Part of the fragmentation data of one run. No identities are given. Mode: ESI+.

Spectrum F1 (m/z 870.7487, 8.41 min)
59.064:9 264.270:8 614.621:8 632.633:30 650.641:5 794.684:66 812.695:20 867.958:3 870.741:100

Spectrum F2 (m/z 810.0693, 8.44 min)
59.064:13 184.074:15 264.271:38 390.276:31 392.293:28 419.352:72 421.366:51 467.365:13 468.367:12 493.387:33 494.399:19 510.419:19 518.425:19 520.433:17 604.538:16 630.604:31 630.630:15 632.629:15 648.623:12 669.610:51 774.670:29 792.665:100

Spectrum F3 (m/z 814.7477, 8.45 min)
184.074:7 264.269:15 265.273:15 266.276:6 615.625:7 616.628:20 632.631:10 633.635:21 634.637:55 652.649:9 796.686:100

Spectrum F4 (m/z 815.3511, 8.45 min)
125.001:5 184.075:100 264.270:7 265.273:7 633.636:5 634.639:11 635.642:9 796.690:20 797.691:45 813.081:7

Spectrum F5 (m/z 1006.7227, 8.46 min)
116.968:2 195.037:29 264.268:3 614.621:4 632.632:15 650.645:3 794.681:43 812.692:18 1006.719:100

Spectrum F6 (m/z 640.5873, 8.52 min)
339.288:75 341.303:79 605.545:100 623.557:11 640.583:16

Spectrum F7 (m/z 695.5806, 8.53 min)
59.062:19 295.193:25 311.312:5 323.224:47 351.225:5 369.227:4 379.252:6 580.538:76 635.488:100 677.659:92

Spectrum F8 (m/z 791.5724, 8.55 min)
116.967:5 184.072:13 195.035:100 606.551:38

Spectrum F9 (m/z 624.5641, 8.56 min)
264.267:8 265.271:13 266.278:6 339.289:82 340.292:20 341.295:13 589.554:100 606.554:15 606.609:42 607.564:61

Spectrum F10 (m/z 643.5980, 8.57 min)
340.294:10 341.299:12 342.307:16 343.310:15 344.314:6 524.474:6 606.549:6 607.560:5 608.558:100 626.569:6 643.593:36

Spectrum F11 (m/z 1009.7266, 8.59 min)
184.073:13 815.696:100 1009.728:24

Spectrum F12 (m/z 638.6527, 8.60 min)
59.064:18 264.267:6 337.275:13 339.292:75 341.306:21 603.527:98 620.607:9 621.532:30 636.562:4 638.648:100

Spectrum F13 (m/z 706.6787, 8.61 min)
263.238:6 407.316:91 409.331:89 435.346:17 573.487:19 601.518:100 689.568:17

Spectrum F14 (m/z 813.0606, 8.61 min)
184.073:7 264.268:31 614.620:15 632.631:47 650.640:5 794.683:100 795.684:5

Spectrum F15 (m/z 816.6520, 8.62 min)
125.001:6 184.074:100 185.077:36 635.652:6 636.655:17 653.662:9 654.665:29 798.691:16 814.083:10

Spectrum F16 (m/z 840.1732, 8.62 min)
184.074:10 292.299:4 655.625:4 656.625:27 657.596:6 657.630:4 659.643:8 660.652:11 678.669:12 678.688:4 778.599:4 780.554:4 780.612:50 781.621:18 816.679:6 817.681:4 821.679:5 821.709:12 822.691:4 835.663:7 837.700:6 840.174:100

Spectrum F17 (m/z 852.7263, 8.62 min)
425.400:9 493.388:19 603.533:5 711.625:100 834.716:5

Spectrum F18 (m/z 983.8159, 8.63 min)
184.074:5 280.265:6 282.279:56 308.295:28 561.524:12 587.536:30 700.521:10 788.611:5 789.617:26 966.782:100 983.811:11

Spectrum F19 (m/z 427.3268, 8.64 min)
86.097:2 118.923:2 136.936:5 162.944:18 222.021:4 232.990:3 264.268:13 397.799:8 406.344:3 418.321:35 427.326:100

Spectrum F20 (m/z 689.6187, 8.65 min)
59.064:100 184.077:10 313.291:25 409.332:36 601.505:67 601.537:26 671.534:18 671.575:36 672.484:27

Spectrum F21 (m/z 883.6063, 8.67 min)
116.969:5 184.075:16 195.036:100 320.332:8 321.334:8 673.656:10 684.675:6 685.668:32 702.674:10 703.676:47 721.708:4 801.608:6 824.559:24 865.731:100 866.710:4 870.673:4 878.701:24 878.729:4 880.806:8

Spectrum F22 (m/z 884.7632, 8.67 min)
59.064:1 184.075:1 195.037:7 264.271:1 339.290:8 423.383:8 449.406:1 587.463:1 599.503:1 628.632:1 646.651:6 687.619:21 704.699:1 705.632:4 797.527:1 808.700:14 826.719:5 849.677:1 849.707:1 866.731:5 881.932:1 884.758:100

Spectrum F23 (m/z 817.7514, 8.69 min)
125.000:4 184.074:100 185.077:15 186.078:5 676.630:25 799.692:5 815.089:8

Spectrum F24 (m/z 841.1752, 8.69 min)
184.074:39 654.609:8 660.655:6 778.600:21 781.628:6 807.588:9 815.692:56 837.679:100 841.175:24

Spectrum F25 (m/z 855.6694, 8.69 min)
184.073:22 683.591:8 714.641:22 807.586:13 844.676:100 845.681:13 855.671:71

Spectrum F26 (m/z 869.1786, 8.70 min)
146.981:5 184.073:53 504.341:5 661.609:8 662.614:5 663.623:9 683.590:18 684.589:5 685.598:10 685.627:5 709.599:5 807.586:23 808.581:8 809.586:18 833.592:5 834.606:11 844.673:68 845.680:62 846.695:4 866.658:100 867.664:75 869.170:41

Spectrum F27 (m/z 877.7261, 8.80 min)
59.063:7 184.073:13 504.344:6 578.523:7 679.673:4 680.675:9 690.646:28 691.647:25 692.652:92 697.686:7 698.689:30 736.627:4 818.633:5 818.668:5 819.665:100 844.664:5 860.744:32 863.725:5

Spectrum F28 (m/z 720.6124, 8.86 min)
263.236:5 421.331:82 423.347:75 601.517:100 703.585:13 720.608:66

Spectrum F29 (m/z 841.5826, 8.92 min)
184.073:19 217.017:23 264.269:13 265.271:7 643.658:10 647.556:36 660.662:5 661.669:36 679.680:5 823.720:100 841.582:22

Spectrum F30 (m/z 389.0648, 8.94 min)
116.968:31 134.979:4 195.036:100 371.053:19 389.065:6

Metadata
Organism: Mus musculus
Strain: BTBR
Treatment: high-fat diet (54% kcal lard)
Genotype: ob/+ heterozygote
Method: QTOF positive mode
Material: sciatic nerve
Time: 36 weeks of age
Dataset: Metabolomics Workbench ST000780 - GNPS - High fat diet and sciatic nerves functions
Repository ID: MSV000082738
